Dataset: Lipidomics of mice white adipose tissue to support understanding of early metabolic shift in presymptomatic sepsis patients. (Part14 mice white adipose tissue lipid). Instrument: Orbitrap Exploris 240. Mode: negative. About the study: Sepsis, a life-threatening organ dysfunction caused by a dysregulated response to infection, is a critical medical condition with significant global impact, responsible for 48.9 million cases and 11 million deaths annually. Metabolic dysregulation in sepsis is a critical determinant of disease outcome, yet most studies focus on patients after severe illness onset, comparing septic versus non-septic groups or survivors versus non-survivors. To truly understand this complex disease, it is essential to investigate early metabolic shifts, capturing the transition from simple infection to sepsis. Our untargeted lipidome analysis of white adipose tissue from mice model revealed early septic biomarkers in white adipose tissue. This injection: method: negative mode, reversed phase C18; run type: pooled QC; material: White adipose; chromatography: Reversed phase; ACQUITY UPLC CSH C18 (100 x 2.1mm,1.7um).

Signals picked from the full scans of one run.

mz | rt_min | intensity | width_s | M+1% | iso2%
1043.173 | 10.46 | 5.9e5 | 14 | 95 | 105
1165.122 | 10.46 | 5.9e5 | 12 | - | -
1167.120 | 10.46 | 5.3e5 | 21 | - | -
1061.231 | 10.46 | 5.2e5 | 8 | 66 | -
1132.128 | 10.46 | 5.1e5 | 12 | - | -
1176.170 | 10.46 | 5.0e5 | 37 | - | -
1069.143 | 10.46 | 4.3e5 | 14 | - | -
902.513 | 10.46 | 4.0e5 | 10 | - | -
767.497 | 10.46 | 3.9e5 | 5 | - | -
315.058 | 10.46 | 3.7e5 | 9 | - | -
1048.238 | 10.46 | 3.3e5 | 12 | - | -
1032.469 | 10.46 | 3.2e5 | 7 | - | -
803.196 | 10.47 | 8.8e5 | 11 | - | -
896.497 | 10.47 | 7.7e5 | 11 | 71 | -
1080.173 | 10.47 | 7.5e5 | 11 | - | -
964.484 | 10.47 | 4.9e5 | 10 | - | -
256.318 | 10.47 | 4.5e5 | 10 | - | -
256.310 | 10.47 | 3.4e5 | 8 | - | -
1145.200 | 10.47 | 3.1e5 | 8 | - | -
257.067 | 10.47 | 2.9e5 | 10 | - | -
1094.241 | 10.48 | 2.5e6 | 14 | - | -
1093.240 | 10.48 | 2.2e6 | 14 | - | -
1081.171 | 10.48 | 1.0e6 | 9 | - | -
729.177 | 10.48 | 7.0e5 | 14 | 57 | 59
1138.247 | 10.48 | 5.1e5 | 9 | - | -
1060.232 | 10.48 | 4.5e5 | 9 | - | -
1139.236 | 10.48 | 4.3e5 | 16 | 88 | -
256.817 | 10.48 | 4.2e5 | 9 | - | -
952.234 | 10.48 | 4.1e5 | 37 | - | -
317.072 | 10.48 | 3.8e5 | 11 | - | -
1005.244 | 10.48 | 3.2e5 | 9 | - | -
1031.165 | 10.48 | 3.0e5 | 14 | - | -
391.091 | 10.48 | 3.0e5 | 7 | - | -
805.195 | 10.49 | 5.2e5 | 10 | 67 | -
256.568 | 10.49 | 4.9e5 | 9 | - | -
953.230 | 10.49 | 4.6e5 | 35 | - | -
1057.243 | 10.49 | 3.4e5 | 5 | - | -
227.493 | 10.49 | 3.3e5 | 10 | - | -
1108.175 | 10.49 | 3.0e5 | 16 | 98 | -
1070.144 | 10.50 | 4.0e5 | 13 | - | -
